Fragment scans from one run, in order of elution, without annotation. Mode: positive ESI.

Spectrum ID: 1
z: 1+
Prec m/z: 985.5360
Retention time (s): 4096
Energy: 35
Mass | abundance
:--- | :---
583.476 | 417
621.874 | 621
678.461 | 406
743.279 | 413
821.479 | 498
833.065 | 646
854.748 | 588
878.269 | 605
915.553 | 489
920.170 | 1000

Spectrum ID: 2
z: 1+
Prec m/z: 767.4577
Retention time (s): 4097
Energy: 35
Mass | abundance
:--- | :---
410.256 | 363
454.384 | 238
523.389 | 414
550.443 | 225
553.233 | 122
605.384 | 297
616.981 | 186
635.477 | 200
677.856 | 194
749.516 | 1000

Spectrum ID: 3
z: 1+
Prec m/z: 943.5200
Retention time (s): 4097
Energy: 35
Mass | abundance
:--- | :---
441.244 | 179
550.185 | 236
593.343 | 191
664.256 | 226
666.181 | 262
768.610 | 184
841.557 | 188
844.220 | 814
889.989 | 128
925.613 | 1000

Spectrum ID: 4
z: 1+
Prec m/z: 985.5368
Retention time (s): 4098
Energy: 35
Mass | abundance
:--- | :---
443.445 | 290
557.357 | 196
852.735 | 291
868.633 | 261
875.920 | 332
887.224 | 327
926.492 | 274
928.007 | 917
936.712 | 427
959.236 | 1000

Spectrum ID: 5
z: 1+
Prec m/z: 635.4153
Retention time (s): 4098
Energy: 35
Mass | abundance
:--- | :---
423.521 | 295
449.286 | 126
482.123 | 112
494.539 | 208
586.101 | 166
599.315 | 450
604.362 | 134
611.869 | 185
617.581 | 1000
623.688 | 129

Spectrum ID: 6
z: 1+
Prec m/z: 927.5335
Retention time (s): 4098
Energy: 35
Mass | abundance
:--- | :---
351.436 | 335
617.286 | 346
618.744 | 987
667.355 | 1000
698.124 | 629
754.679 | 299
762.036 | 271
796.655 | 346
843.923 | 942
909.158 | 476

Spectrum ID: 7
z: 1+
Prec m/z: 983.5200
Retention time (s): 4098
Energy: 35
Mass | abundance
:--- | :---
480.586 | 248
563.737 | 333
639.578 | 420
687.459 | 854
815.536 | 530
824.365 | 650
910.702 | 395
926.779 | 1000
964.558 | 224
965.822 | 495

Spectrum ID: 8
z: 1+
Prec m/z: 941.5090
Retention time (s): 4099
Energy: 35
Mass | abundance
:--- | :---
460.993 | 252
555.588 | 374
692.536 | 667
731.189 | 1000
812.734 | 275
870.558 | 262
883.054 | 423
887.592 | 714
894.141 | 817
925.477 | 260

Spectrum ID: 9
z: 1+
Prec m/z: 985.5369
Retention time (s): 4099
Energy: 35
Mass | abundance
:--- | :---
589.662 | 408
709.053 | 556
740.126 | 796
853.841 | 1000
854.766 | 459
871.187 | 473
880.523 | 534
954.766 | 656
966.635 | 945
967.551 | 712

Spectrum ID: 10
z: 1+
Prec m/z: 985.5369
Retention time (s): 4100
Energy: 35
Mass | abundance
:--- | :---
763.292 | 230
774.389 | 400
840.475 | 223
873.505 | 247
920.586 | 221
924.402 | 457
944.202 | 225
954.232 | 173
963.737 | 1000
969.569 | 247

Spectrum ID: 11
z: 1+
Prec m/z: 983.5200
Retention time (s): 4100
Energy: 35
Mass | abundance
:--- | :---
353.351 | 1000
507.199 | 659
612.340 | 873
707.727 | 958
725.608 | 581
771.988 | 606
845.555 | 850
853.179 | 934
965.281 | 610
965.918 | 618

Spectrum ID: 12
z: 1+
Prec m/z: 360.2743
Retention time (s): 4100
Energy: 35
Mass | abundance
:--- | :---
342.206 | 1000

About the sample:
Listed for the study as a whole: food metagenome, blank sample
Instrument: LTQ-FT (Thermo Fisher Scientific)
Run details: food: Natto; organism: food metagenome
Dataset: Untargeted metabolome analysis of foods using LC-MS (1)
